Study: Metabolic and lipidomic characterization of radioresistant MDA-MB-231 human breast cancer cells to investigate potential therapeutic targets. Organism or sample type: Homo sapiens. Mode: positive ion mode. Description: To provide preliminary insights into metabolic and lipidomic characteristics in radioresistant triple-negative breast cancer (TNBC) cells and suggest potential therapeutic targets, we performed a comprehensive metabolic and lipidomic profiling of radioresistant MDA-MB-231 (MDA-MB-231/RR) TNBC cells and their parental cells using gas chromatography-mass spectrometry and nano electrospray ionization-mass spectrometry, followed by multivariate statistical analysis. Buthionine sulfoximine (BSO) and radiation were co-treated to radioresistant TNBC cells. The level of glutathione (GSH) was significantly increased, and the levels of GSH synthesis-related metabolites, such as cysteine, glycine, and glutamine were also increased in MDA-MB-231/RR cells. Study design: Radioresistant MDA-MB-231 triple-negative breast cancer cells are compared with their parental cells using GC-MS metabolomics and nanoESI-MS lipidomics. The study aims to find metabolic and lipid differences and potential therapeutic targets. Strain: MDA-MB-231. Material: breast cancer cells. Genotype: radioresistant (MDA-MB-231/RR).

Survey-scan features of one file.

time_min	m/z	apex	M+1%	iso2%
1.84	586.1	2.1e4	-	-
1.84	808.0	2.0e4	-	-
1.84	593.0	4.0e4	-	-
1.84	769.4	2.8e4	52	-
1.84	585.2	2.7e4	-	-
1.84	504.7	2.2e4	-	-
1.84	592.3	3.4e4	-	-
1.84	612.0	3.0e4	-	-
1.84	943.8	2.8e4	62	-
1.84	484.9	2.4e4	-	-
1.84	564.1	2.2e4	-	-
1.84	575.7	2.2e4	-	-
1.84	677.0	2.1e4	63	-
1.84	725.5	2.1e4	-	-
1.84	768.7	2.1e4	-	-
1.84	773.2	2.0e4	-	-
1.84	590.7	2.7e4	-	-
1.84	626.4	2.4e4	-	-
1.84	1169.2	2.1e4	84	-
1.84	825.3	2.1e4	72	-
1.84	796.3	2.5e4	-	-
1.84	606.6	2.2e4	-	-
1.85	896.0	3.1e4	-	-
1.85	833.9	3.1e4	-	-
1.85	805.8	2.8e4	-	-
1.85	747.4	2.6e4	-	-
1.85	718.4	2.3e4	-	-
1.85	533.2	2.3e4	-	-
1.85	687.0	2.2e4	-	-
1.85	735.5	2.6e4	-	-
1.85	775.3	2.6e4	-	-
1.85	625.7	2.1e4	-	-
1.85	911.3	2.1e4	-	-
1.85	834.9	3.2e4	-	-
1.85	607.0	2.4e4	-	-
1.85	626.6	2.4e4	-	-
1.85	1037.8	2.1e4	95	-
1.85	508.7	3.2e4	-	-
1.85	508.9	2.6e4	-	-
1.85	797.7	2.5e4	-	-
